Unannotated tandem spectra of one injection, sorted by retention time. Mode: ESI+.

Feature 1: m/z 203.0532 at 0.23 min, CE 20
146.950 (999), 148.106 (176)

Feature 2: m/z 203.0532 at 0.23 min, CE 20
127.042 (999), 149.015 (999), 172.077 (899)

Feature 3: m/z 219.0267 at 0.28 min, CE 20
103.046 (845), 105.071 (807), 117.031 (999), 133.069 (960), 133.098 (730), 157.803 (922)

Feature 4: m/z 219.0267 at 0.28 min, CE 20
120.081 (960), 158.099 (960), 187.087 (999), 190.981 (692)

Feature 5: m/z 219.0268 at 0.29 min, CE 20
102.093 (512), 105.069 (999), 119.096 (819), 120.098 (768), 171.006 (512), 187.084 (563)

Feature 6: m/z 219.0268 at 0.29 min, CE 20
105.073 (970), 107.072 (999), 117.067 (942), 118.052 (571), 148.096 (542), 163.030 (828), 175.032 (514), 202.120 (714)

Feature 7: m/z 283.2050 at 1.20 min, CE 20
107.085 (251), 117.071 (132), 119.086 (201), 121.065 (174), 129.067 (268), 131.086 (204), 135.121 (127), 143.083 (134), 145.055 (141), 145.067 (191), 147.080 (296), 159.081 (259), 169.102 (145), 170.107 (145), 171.116 (151), 185.095 (169), 199.119 (135), 283.208 (999)

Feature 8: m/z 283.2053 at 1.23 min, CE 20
105.072 (264), 117.070 (171), 119.086 (288), 121.057 (166), 121.067 (219), 128.051 (209), 129.070 (283), 131.050 (167), 131.086 (255), 133.060 (182), 141.072 (159), 145.102 (153), 147.083 (294), 159.112 (226), 169.101 (148), 173.095 (227), 227.145 (157), 283.203 (999)

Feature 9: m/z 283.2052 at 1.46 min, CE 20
105.067 (695), 115.058 (593), 131.051 (346), 131.080 (378), 131.090 (999), 143.087 (995), 145.067 (613), 147.080 (764), 153.067 (283), 155.089 (334), 157.104 (807), 159.084 (390), 167.088 (621), 170.099 (442), 173.113 (275), 181.101 (294), 201.161 (278), 239.182 (302)

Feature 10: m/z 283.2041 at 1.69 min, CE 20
128.061 (452), 131.047 (255), 133.104 (237), 135.104 (383), 141.071 (278), 145.058 (187), 147.085 (762), 148.081 (146), 156.094 (242), 157.062 (160), 157.102 (269), 161.131 (150), 171.110 (383), 173.136 (141), 209.139 (237), 212.111 (242), 242.120 (233), 283.203 (999)

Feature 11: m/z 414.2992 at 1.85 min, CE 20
109.102 (88), 123.115 (90), 138.054 (582), 139.059 (71), 148.109 (108), 179.182 (67), 194.120 (891), 195.121 (234), 208.135 (130), 222.113 (74), 230.152 (86), 282.209 (88), 300.233 (101), 326.210 (121), 368.294 (999), 369.296 (111), 386.301 (180), 414.294 (539)

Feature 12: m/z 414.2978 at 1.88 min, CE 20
109.104 (125), 123.117 (56), 135.119 (56), 138.051 (260), 138.060 (147), 148.110 (133), 166.125 (90), 194.119 (999), 195.121 (205), 208.135 (160), 222.104 (84), 259.130 (52), 300.241 (67), 368.278 (252), 368.290 (572), 369.298 (209), 396.300 (64), 414.298 (267)

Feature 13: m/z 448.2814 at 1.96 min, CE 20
103.033 (88), 105.067 (91), 131.051 (68), 182.095 (229), 200.109 (75), 211.101 (213), 228.099 (675), 228.107 (999), 229.103 (76), 229.112 (160), 242.121 (177), 402.277 (593), 403.270 (154), 403.287 (182), 414.304 (85), 420.294 (121), 430.285 (98), 448.288 (344)

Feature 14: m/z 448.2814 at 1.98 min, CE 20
118.064 (58), 119.083 (66), 131.053 (77), 182.096 (200), 183.097 (63), 189.161 (178), 228.064 (59), 228.101 (999), 229.109 (45), 242.112 (174), 374.295 (52), 402.267 (118), 402.288 (279), 403.285 (153), 420.288 (96), 430.277 (75), 431.281 (121), 448.275 (216)

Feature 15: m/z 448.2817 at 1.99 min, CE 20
109.104 (194), 119.083 (81), 123.117 (173), 131.040 (82), 149.121 (82), 165.074 (111), 182.103 (226), 196.113 (79), 228.064 (78), 228.102 (999), 229.111 (217), 242.126 (122), 244.190 (153), 248.145 (93), 402.257 (220), 402.281 (481), 403.286 (397), 448.284 (315)

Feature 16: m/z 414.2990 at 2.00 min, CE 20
109.099 (150), 119.079 (175), 138.038 (84), 138.058 (689), 148.113 (55), 163.135 (68), 194.117 (999), 195.122 (128), 208.136 (71), 215.177 (41), 236.114 (91), 300.230 (112), 312.234 (65), 368.295 (732), 369.296 (280), 386.304 (47), 396.288 (82), 414.304 (507)

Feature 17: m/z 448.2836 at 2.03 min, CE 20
109.100 (80), 117.067 (50), 120.084 (51), 133.100 (73), 182.092 (200), 193.111 (67), 222.139 (75), 228.101 (999), 229.101 (152), 254.124 (101), 396.292 (111), 397.279 (62), 402.272 (462), 402.292 (123), 403.296 (56), 417.316 (50), 420.294 (116), 448.282 (199)

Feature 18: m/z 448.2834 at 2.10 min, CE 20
130.063 (115), 131.051 (101), 133.100 (90), 137.125 (105), 182.090 (164), 182.101 (155), 228.090 (256), 228.100 (999), 229.104 (128), 242.119 (183), 254.118 (191), 268.127 (188), 292.132 (101), 306.149 (142), 402.266 (196), 402.284 (136), 403.281 (130), 448.284 (547)

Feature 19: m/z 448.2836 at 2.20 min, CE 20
109.107 (85), 119.085 (210), 131.050 (121), 173.130 (46), 182.097 (97), 189.169 (159), 228.099 (999), 229.102 (113), 229.116 (50), 230.115 (61), 242.123 (51), 254.125 (45), 402.271 (285), 402.285 (221), 402.741 (65), 403.290 (205), 430.285 (109), 431.242 (104)

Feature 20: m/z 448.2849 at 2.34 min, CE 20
104.064 (101), 119.087 (999), 145.104 (172), 147.120 (124), 159.113 (95), 161.123 (720), 182.095 (112), 189.160 (450), 189.167 (205), 190.162 (143), 190.178 (143), 215.171 (210), 215.180 (173), 228.100 (743), 229.120 (156), 233.188 (178), 402.283 (246), 420.282 (114)

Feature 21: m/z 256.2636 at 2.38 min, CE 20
102.075 (115), 102.091 (322), 102.101 (279), 105.069 (197), 107.084 (131), 109.099 (98), 117.055 (257), 117.067 (240), 135.115 (235), 144.091 (120), 144.137 (104), 154.086 (213), 155.088 (115), 160.160 (175), 172.167 (109), 185.125 (136), 241.174 (153), 256.267 (999)

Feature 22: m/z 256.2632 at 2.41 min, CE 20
102.093 (999), 105.053 (375), 119.090 (624), 145.066 (262), 157.098 (287), 256.260 (562)

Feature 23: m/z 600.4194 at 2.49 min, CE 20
109.101 (721), 119.085 (999), 133.103 (893), 135.120 (470), 142.076 (763), 157.103 (470), 171.117 (464), 181.117 (632), 183.122 (501), 211.146 (836), 213.165 (930), 221.153 (491), 230.124 (475), 232.130 (940), 233.153 (880), 255.173 (481), 299.193 (679), 334.227 (444)

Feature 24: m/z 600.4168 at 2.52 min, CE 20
121.100 (914), 133.102 (649), 143.090 (795), 147.083 (706), 161.131 (640), 190.229 (675), 198.098 (572), 211.115 (666), 215.177 (785), 221.151 (572), 234.147 (546), 237.150 (742), 262.135 (700), 273.211 (956), 299.203 (606), 327.200 (999), 334.240 (862), 407.261 (675)

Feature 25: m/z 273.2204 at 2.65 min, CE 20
107.084 (484), 107.090 (287), 117.077 (313), 119.082 (547), 123.126 (617), 130.027 (287), 133.029 (356), 135.082 (382), 139.067 (513), 152.120 (999), 171.111 (513), 173.137 (434), 185.138 (686), 191.179 (573), 199.145 (318), 240.189 (808), 255.209 (400), 264.966 (521)

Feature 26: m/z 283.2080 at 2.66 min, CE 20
105.068 (248), 107.090 (217), 117.066 (645), 119.085 (335), 134.095 (999), 134.105 (727), 147.083 (310), 149.129 (943), 159.071 (266), 159.098 (527), 159.118 (260), 165.068 (285), 170.109 (459), 175.138 (906), 176.154 (397), 181.095 (719), 185.136 (260), 211.148 (230)

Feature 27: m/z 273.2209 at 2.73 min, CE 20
109.097 (323), 116.058 (284), 117.074 (476), 121.101 (284), 131.082 (313), 131.096 (294), 135.078 (598), 136.081 (333), 144.085 (539), 145.104 (343), 147.092 (294), 147.123 (294), 158.935 (362), 163.105 (411), 187.148 (509), 189.161 (323), 256.217 (519), 273.219 (999)

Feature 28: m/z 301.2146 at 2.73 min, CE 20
109.106 (605), 111.074 (625), 113.057 (653), 119.089 (886), 121.102 (531), 131.087 (583), 156.095 (576), 159.080 (711), 159.117 (653), 161.104 (711), 171.119 (615), 178.163 (567), 180.095 (663), 185.133 (999), 186.135 (836), 191.144 (922), 199.117 (644), 257.184 (519)

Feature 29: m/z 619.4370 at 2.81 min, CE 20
107.089 (252), 123.118 (605), 135.114 (249), 150.060 (269), 161.142 (766), 163.153 (313), 173.118 (276), 176.159 (458), 189.165 (535), 231.179 (272), 257.181 (454), 285.220 (999), 301.227 (414), 367.273 (555), 385.229 (272), 573.444 (243), 600.425 (256), 601.418 (269)

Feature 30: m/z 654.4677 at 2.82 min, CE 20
149.134 (184), 161.131 (167), 175.149 (205), 183.112 (181), 215.185 (147), 257.230 (186), 273.216 (233), 273.227 (236), 275.236 (526), 283.206 (472), 284.220 (163), 285.216 (306), 285.229 (142), 289.221 (219), 301.207 (223), 301.222 (532), 303.240 (999), 319.223 (167)

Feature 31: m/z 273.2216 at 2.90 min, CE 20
107.088 (185), 107.095 (222), 109.099 (340), 121.102 (348), 121.108 (259), 133.067 (222), 135.086 (500), 135.116 (651), 145.095 (384), 145.103 (445), 149.100 (355), 149.144 (703), 160.119 (192), 161.121 (215), 165.892 (999), 175.140 (614), 187.151 (474), 189.150 (200)

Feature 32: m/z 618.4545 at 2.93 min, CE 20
147.115 (140), 159.125 (136), 169.107 (158), 189.165 (341), 193.126 (156), 207.170 (150), 217.190 (198), 233.192 (179), 272.242 (129), 285.236 (157), 300.238 (999), 301.219 (315), 312.237 (137), 378.254 (208), 582.424 (278), 600.431 (197), 600.462 (428), 618.459 (358)

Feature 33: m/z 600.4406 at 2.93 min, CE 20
163.146 (167), 189.165 (151), 203.133 (157), 222.087 (310), 282.229 (121), 298.213 (125), 300.233 (117), 362.249 (142), 380.258 (282), 396.264 (186), 431.329 (130), 519.017 (196), 554.453 (134), 572.437 (161), 582.418 (361), 582.448 (130), 583.430 (123), 600.445 (999)

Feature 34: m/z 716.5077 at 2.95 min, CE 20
147.112 (297), 161.131 (490), 177.165 (815), 189.164 (335), 207.172 (515), 249.177 (287), 249.195 (349), 255.212 (415), 273.226 (311), 283.208 (404), 301.200 (377), 301.220 (498), 317.206 (519), 335.213 (332), 335.226 (574), 681.461 (950), 681.490 (999), 682.477 (725)

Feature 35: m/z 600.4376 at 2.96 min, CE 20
119.085 (114), 121.102 (86), 125.054 (101), 137.134 (90), 149.135 (87), 159.080 (86), 189.163 (126), 283.199 (362), 300.236 (88), 301.228 (106), 362.247 (92), 376.279 (118), 380.268 (97), 486.881 (532), 555.449 (92), 572.456 (84), 582.426 (137), 600.439 (999)

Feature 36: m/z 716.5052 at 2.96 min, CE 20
149.135 (100), 175.154 (87), 215.181 (149), 249.182 (337), 249.195 (100), 271.214 (98), 273.225 (176), 283.193 (98), 283.210 (340), 301.196 (242), 301.213 (232), 301.226 (94), 317.213 (225), 335.218 (166), 365.277 (150), 681.474 (999), 682.476 (129), 683.504 (89)

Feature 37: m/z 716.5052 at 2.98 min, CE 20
130.122 (523), 153.086 (444), 177.155 (369), 177.163 (780), 185.131 (268), 208.171 (625), 249.180 (741), 271.206 (321), 283.198 (999), 301.212 (635), 302.209 (565), 321.233 (421), 346.228 (358), 681.455 (639), 681.486 (290), 682.483 (576), 683.493 (287), 716.496 (295)

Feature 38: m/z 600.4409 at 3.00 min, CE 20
123.116 (108), 133.103 (95), 170.061 (118), 189.155 (109), 191.090 (125), 208.099 (146), 233.184 (105), 283.205 (114), 285.225 (125), 300.227 (127), 350.245 (94), 362.241 (114), 380.257 (131), 406.266 (124), 566.403 (128), 582.422 (349), 583.424 (460), 600.445 (999)

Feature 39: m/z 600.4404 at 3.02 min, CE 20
133.104 (131), 157.096 (107), 159.114 (143), 171.111 (421), 189.164 (161), 265.188 (156), 282.220 (126), 300.233 (298), 363.266 (181), 364.260 (112), 380.259 (115), 556.430 (118), 572.451 (113), 573.461 (127), 582.431 (765), 583.437 (264), 584.446 (112), 600.443 (999)

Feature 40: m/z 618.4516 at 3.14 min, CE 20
149.126 (235), 189.160 (318), 207.173 (270), 215.185 (217), 217.191 (337), 233.189 (162), 234.146 (180), 282.219 (257), 283.207 (345), 300.216 (539), 300.233 (999), 301.234 (522), 444.288 (190), 555.404 (215), 582.421 (234), 600.457 (303), 601.449 (330), 618.448 (383)

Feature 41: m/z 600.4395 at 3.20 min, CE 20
121.079 (263), 121.099 (90), 159.120 (113), 161.126 (665), 189.164 (138), 215.180 (200), 282.220 (172), 300.233 (189), 350.242 (177), 362.239 (244), 378.239 (146), 380.260 (295), 555.436 (109), 567.383 (144), 582.405 (182), 583.447 (177), 585.382 (197), 600.441 (999)

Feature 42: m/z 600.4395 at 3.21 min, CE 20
121.112 (171), 175.149 (65), 189.162 (100), 215.182 (102), 217.255 (145), 253.150 (91), 282.226 (75), 300.228 (69), 362.249 (185), 380.249 (77), 380.267 (199), 405.267 (80), 554.449 (149), 572.463 (72), 582.417 (195), 582.446 (110), 583.436 (85), 600.439 (999)

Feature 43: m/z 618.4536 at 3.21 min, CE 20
132.067 (302), 135.115 (200), 163.151 (323), 177.164 (401), 199.108 (584), 215.184 (275), 217.190 (300), 267.178 (406), 272.232 (244), 300.223 (999), 300.243 (664), 572.432 (406), 573.428 (507), 582.404 (198), 600.405 (724), 600.432 (465), 600.456 (307), 601.413 (230)

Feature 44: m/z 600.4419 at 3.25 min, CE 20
137.126 (88), 138.997 (91), 215.181 (125), 217.197 (100), 234.193 (102), 282.225 (94), 338.236 (95), 362.260 (166), 364.270 (94), 380.241 (87), 381.268 (96), 554.446 (137), 572.421 (101), 582.420 (156), 582.443 (100), 583.430 (113), 583.460 (91), 600.442 (999)

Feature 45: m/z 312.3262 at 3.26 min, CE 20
102.088 (77), 116.108 (103), 130.125 (43), 131.122 (20), 144.134 (26), 147.072 (15), 154.027 (18), 169.101 (24), 178.123 (16), 266.740 (15), 312.328 (999)

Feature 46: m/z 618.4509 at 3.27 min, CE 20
137.134 (439), 189.164 (311), 207.167 (582), 208.121 (423), 217.200 (216), 282.215 (216), 283.208 (265), 300.232 (999), 364.211 (348), 366.262 (281), 394.272 (327), 556.424 (601), 573.421 (223), 582.425 (653), 585.448 (226), 600.432 (681), 601.451 (292), 618.452 (274)

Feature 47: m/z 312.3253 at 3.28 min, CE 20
102.101 (42), 116.101 (39), 116.107 (29), 145.098 (27), 158.150 (27), 161.098 (33), 286.247 (30), 299.849 (27), 312.329 (999)

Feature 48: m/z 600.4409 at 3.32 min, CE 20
149.131 (121), 163.145 (171), 189.163 (186), 207.189 (191), 215.173 (138), 216.185 (188), 282.216 (109), 335.219 (177), 362.255 (175), 369.276 (144), 380.262 (148), 545.448 (107), 554.440 (191), 572.452 (151), 582.428 (476), 583.411 (135), 583.433 (127), 600.448 (999)

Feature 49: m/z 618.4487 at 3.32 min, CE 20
134.101 (597), 160.075 (471), 207.182 (647), 212.070 (999), 215.179 (703), 217.196 (461), 285.209 (388), 300.224 (643), 301.221 (421), 368.262 (935), 369.283 (528), 546.445 (672), 555.431 (718), 573.441 (450), 582.416 (511), 582.451 (436), 583.411 (769), 600.437 (721)

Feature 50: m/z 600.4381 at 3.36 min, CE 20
121.091 (92), 207.181 (67), 215.184 (124), 217.186 (53), 273.214 (168), 282.214 (56), 362.251 (158), 363.258 (108), 378.238 (90), 380.256 (301), 394.291 (109), 396.241 (80), 398.288 (54), 572.469 (63), 582.439 (197), 583.433 (123), 585.435 (98), 600.443 (999)

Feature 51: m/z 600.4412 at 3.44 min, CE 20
189.164 (82), 207.170 (109), 215.187 (80), 217.195 (97), 233.194 (141), 255.183 (121), 289.195 (73), 300.240 (78), 313.224 (163), 339.234 (64), 362.247 (106), 367.239 (139), 380.259 (246), 394.276 (73), 572.450 (132), 582.428 (336), 583.429 (69), 600.440 (999)

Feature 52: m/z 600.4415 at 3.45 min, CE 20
159.115 (202), 163.151 (198), 179.182 (125), 187.187 (95), 189.171 (115), 203.154 (95), 215.184 (200), 233.181 (150), 300.217 (253), 362.255 (242), 380.258 (432), 554.442 (140), 572.454 (187), 573.468 (114), 582.427 (482), 582.452 (149), 583.437 (118), 600.442 (999)

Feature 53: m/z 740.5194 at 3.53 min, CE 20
119.084 (47), 306.277 (999), 306.332 (55), 307.271 (164), 307.291 (152), 308.293 (129), 337.277 (355), 338.277 (69)

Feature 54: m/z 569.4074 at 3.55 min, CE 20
183.094 (174), 184.099 (233), 197.102 (209), 211.122 (144), 267.186 (461), 268.193 (231), 277.136 (65), 281.201 (219), 427.312 (212), 428.308 (63), 438.297 (80), 455.304 (354), 456.313 (317), 484.303 (179), 495.349 (63), 511.400 (272), 551.399 (284), 569.409 (999)

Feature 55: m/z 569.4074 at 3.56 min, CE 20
183.092 (211), 184.099 (329), 197.108 (184), 211.125 (129), 267.186 (548), 268.191 (330), 281.195 (218), 427.308 (222), 428.317 (146), 455.306 (379), 456.305 (310), 485.312 (134), 511.406 (208), 539.406 (252), 540.402 (121), 541.408 (161), 551.407 (205), 569.412 (999)

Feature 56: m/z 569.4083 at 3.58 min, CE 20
183.092 (171), 184.099 (77), 204.127 (79), 267.185 (497), 268.185 (166), 268.198 (72), 281.201 (172), 305.204 (61), 361.226 (340), 427.315 (107), 455.292 (111), 455.314 (110), 456.308 (112), 511.404 (71), 539.403 (105), 540.398 (119), 551.398 (109), 569.410 (999)

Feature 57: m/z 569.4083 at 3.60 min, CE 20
183.094 (130), 184.100 (101), 197.108 (123), 211.123 (129), 237.140 (70), 267.184 (450), 268.190 (269), 269.198 (71), 281.201 (298), 294.211 (102), 333.228 (101), 361.228 (439), 362.230 (97), 455.308 (162), 539.398 (112), 540.409 (86), 551.388 (71), 569.408 (999)

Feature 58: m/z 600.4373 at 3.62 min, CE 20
131.081 (70), 185.112 (86), 186.126 (115), 189.166 (100), 275.185 (70), 300.237 (109), 347.273 (107), 350.245 (262), 362.250 (133), 368.243 (67), 380.253 (260), 381.261 (82), 394.273 (192), 582.408 (83), 582.436 (122), 583.437 (148), 584.429 (96), 600.445 (999)

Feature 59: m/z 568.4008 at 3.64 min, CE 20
161.128 (250), 184.084 (347), 197.109 (252), 204.140 (293), 211.122 (860), 267.186 (999), 268.187 (272), 268.200 (535), 281.202 (652), 294.217 (435), 295.224 (226), 305.196 (264), 361.226 (585), 455.301 (285), 539.398 (679), 540.412 (280), 551.403 (383), 568.398 (482)

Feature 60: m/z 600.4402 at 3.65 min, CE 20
107.088 (69), 119.078 (69), 133.100 (91), 134.103 (153), 172.076 (93), 172.111 (74), 187.149 (74), 189.162 (150), 215.180 (126), 282.230 (150), 352.249 (70), 362.253 (125), 553.424 (85), 554.438 (77), 554.466 (83), 582.425 (140), 582.458 (73), 600.444 (999)

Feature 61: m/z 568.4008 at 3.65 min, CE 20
184.081 (294), 207.167 (453), 210.108 (355), 213.172 (340), 222.124 (184), 237.139 (188), 267.153 (473), 267.186 (859), 268.194 (374), 281.199 (999), 289.159 (340), 305.206 (209), 306.195 (237), 348.205 (377), 361.236 (269), 511.417 (245), 539.388 (381), 540.402 (283)

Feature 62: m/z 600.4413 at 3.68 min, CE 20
201.088 (279), 300.217 (277), 322.248 (298), 344.294 (271), 345.293 (309), 362.253 (622), 364.680 (366), 376.255 (263), 380.271 (472), 380.309 (442), 396.241 (429), 510.417 (502), 554.426 (336), 565.447 (279), 582.398 (479), 582.425 (999), 582.461 (400), 583.426 (713)

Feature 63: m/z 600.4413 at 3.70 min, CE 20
109.102 (115), 120.080 (118), 144.084 (124), 189.169 (139), 199.140 (173), 207.181 (112), 215.180 (314), 300.227 (122), 350.252 (178), 364.270 (151), 380.256 (136), 381.972 (192), 582.430 (122), 582.497 (104), 583.369 (129), 583.435 (174), 584.404 (227), 600.439 (999)

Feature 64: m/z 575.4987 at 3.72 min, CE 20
105.074 (57), 107.084 (32), 109.102 (149), 109.109 (42), 121.104 (50), 123.122 (35), 133.105 (34), 135.119 (49), 137.137 (36), 151.104 (19), 181.113 (58), 239.238 (24), 263.239 (43), 286.157 (40), 301.210 (27), 366.184 (45), 379.125 (26), 575.497 (999)

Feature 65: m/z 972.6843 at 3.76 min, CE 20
107.072 (216), 189.165 (340), 207.161 (219), 207.176 (819), 233.183 (191), 233.196 (322), 273.218 (252), 301.216 (800), 537.407 (216), 555.418 (653), 573.431 (999), 574.430 (733), 583.373 (257), 583.420 (277), 601.406 (427), 601.426 (935), 602.424 (245), 619.430 (376)

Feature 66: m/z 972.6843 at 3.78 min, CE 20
189.163 (193), 207.175 (999), 208.180 (178), 215.181 (184), 273.218 (266), 283.201 (200), 301.219 (523), 543.422 (201), 555.418 (604), 556.420 (229), 573.430 (942), 574.428 (293), 601.414 (221), 601.442 (211), 602.391 (389), 602.420 (237), 619.421 (185), 620.433 (221)

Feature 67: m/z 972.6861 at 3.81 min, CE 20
150.127 (311), 189.162 (312), 207.175 (999), 233.186 (240), 273.221 (727), 283.208 (494), 300.228 (250), 348.215 (231), 555.412 (420), 556.419 (504), 573.400 (418), 573.427 (811), 574.443 (221), 583.411 (238), 584.398 (369), 601.414 (955), 602.424 (338), 619.428 (708)

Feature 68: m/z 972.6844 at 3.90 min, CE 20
189.162 (337), 207.174 (999), 233.191 (525), 273.222 (383), 275.239 (274), 283.204 (387), 284.220 (255), 301.218 (595), 303.226 (632), 303.240 (322), 555.414 (398), 573.425 (743), 574.454 (262), 583.415 (228), 601.416 (357), 602.408 (235), 619.432 (570), 972.695 (234)

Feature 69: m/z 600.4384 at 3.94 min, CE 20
133.105 (54), 156.080 (42), 172.073 (164), 184.079 (50), 189.165 (64), 207.177 (44), 222.124 (56), 233.189 (49), 364.265 (40), 378.242 (42), 380.254 (90), 392.242 (62), 392.264 (50), 429.299 (107), 444.277 (122), 582.358 (104), 582.413 (58), 600.440 (999)

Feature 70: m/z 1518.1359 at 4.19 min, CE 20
184.074 (261), 758.564 (337), 759.570 (180), 760.568 (70), 1516.125 (999), 1518.132 (963)

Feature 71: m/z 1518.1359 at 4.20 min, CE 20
184.076 (270), 758.566 (265), 759.572 (162), 1516.129 (970), 1518.134 (999)

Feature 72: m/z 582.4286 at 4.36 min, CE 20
125.101 (17), 194.102 (22), 210.118 (56), 210.131 (103), 282.219 (20), 294.224 (114), 306.216 (70), 307.216 (18), 308.194 (18), 318.219 (29), 348.231 (41), 424.287 (17), 452.303 (19), 470.294 (17), 536.421 (30), 554.436 (21), 564.416 (80), 582.429 (999)

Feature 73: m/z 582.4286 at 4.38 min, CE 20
176.108 (28), 189.165 (21), 194.101 (25), 210.125 (116), 218.085 (19), 236.106 (22), 236.139 (31), 268.096 (18), 294.224 (88), 306.222 (50), 307.211 (24), 309.192 (51), 318.224 (21), 376.272 (21), 424.304 (30), 564.399 (76), 565.453 (23), 582.427 (999)

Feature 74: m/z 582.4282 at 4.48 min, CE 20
194.088 (49), 206.097 (35), 210.126 (48), 223.139 (40), 234.123 (49), 236.139 (33), 262.122 (122), 294.214 (142), 301.214 (106), 306.215 (72), 318.220 (37), 374.235 (270), 374.253 (267), 375.251 (72), 378.242 (42), 452.303 (31), 564.410 (49), 582.423 (999)

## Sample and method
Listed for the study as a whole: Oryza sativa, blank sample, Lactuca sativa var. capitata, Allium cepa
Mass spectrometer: Waters Xevo G2 Q-Tof
Sample: tissue: spike inflorescence; organism: Zingiber mioga
Title: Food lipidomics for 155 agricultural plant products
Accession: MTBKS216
